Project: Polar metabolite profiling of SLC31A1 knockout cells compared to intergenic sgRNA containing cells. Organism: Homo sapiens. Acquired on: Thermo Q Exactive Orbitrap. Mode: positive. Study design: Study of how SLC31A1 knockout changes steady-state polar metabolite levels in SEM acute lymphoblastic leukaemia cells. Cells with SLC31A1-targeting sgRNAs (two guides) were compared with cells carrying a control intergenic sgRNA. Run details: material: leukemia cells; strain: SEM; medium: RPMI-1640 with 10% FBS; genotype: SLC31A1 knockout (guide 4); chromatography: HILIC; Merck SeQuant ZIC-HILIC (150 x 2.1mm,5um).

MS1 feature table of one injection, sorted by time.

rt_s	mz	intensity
383	228.103	2.2e5
383	218.066	2.2e5
384	229.099	9.2e5
384	120.061	7.8e5
384	247.109	5.3e5
384	211.088	3.6e5
386	74.060	1.6e6
386	102.051	1.3e6
386	172.072	9.4e5
386	102.027	7.9e5
386	85.028	7.0e5
386	120.030	4.5e5
386	330.146	3.2e5
386	220.129	3.2e5
386	155.045	2.9e5
386	102.128	2.5e5
386	237.196	2.5e5
386	170.096	2.3e5
386	369.149	2.2e5
387	203.090	6.4e5
387	203.182	4.5e5
387	139.079	3.7e5
387	85.048	3.4e5
387	131.107	3.1e5
387	180.032	3.0e5
387	154.097	3.0e5
387	281.079	2.9e5
387	157.097	2.4e5
388	237.087	7.9e5
388	338.108	2.5e5
388	224.076	2.5e5
388	311.118	2.3e5
389	107.060	3.0e5
390	102.052	1.3e6
390	286.139	1.0e6
390	190.180	3.6e5
390	102.062	3.1e5
390	837.914	2.8e5
391	103.052	7.2e5
391	302.134	5.8e5
391	177.087	2.2e5
392	260.113	2.1e6
392	218.175	5.4e5
392	120.101	4.0e5
392	99.055	2.8e5
392	223.095	2.7e5
394	240.098	7.1e5
394	331.153	5.5e5
394	782.508	2.5e5
394	248.093	2.3e5
395	216.098	8.8e5
395	349.140	6.8e5
395	222.108	5.1e5
395	155.107	3.5e5
395	120.072	3.3e5
395	168.085	2.6e5
396	120.070	8.0e5
396	222.185	2.6e5
396	141.055	2.4e5
396	73.048	2.2e5
397	102.052	1.1e6
397	326.070	5.4e5
397	358.196	5.2e5
397	94.052	4.6e5
397	120.085	4.5e5
397	502.275	2.3e5
397	325.074	2.3e5
398	160.074	1.1e6
398	136.087	2.7e5
398	185.073	2.7e5
398	306.137	2.6e5
398	365.206	2.5e5
398	370.163	2.4e5
398	109.101	2.3e5
399	239.102	9.7e5
399	263.050	5.1e5
399	164.082	4.3e5
399	260.053	2.8e5
400	178.123	6.0e5
400	141.112	5.3e5
400	159.131	4.3e5
400	159.025	4.0e5
400	279.118	3.7e5
400	290.134	2.5e5
402	166.097	3.0e5
403	305.134	1.4e6
403	282.097	4.4e5
403	90.091	2.9e5
403	88.112	2.3e5
404	175.108	1.0e6
404	347.144	6.8e5
404	440.942	3.6e5
405	113.107	2.5e5
406	308.133	2.2e5
406	285.071	2.2e5
407	286.139	1.8e6
407	351.139	6.2e5
407	235.129	6.0e5
407	179.081	4.7e5
407	181.028	3.4e5
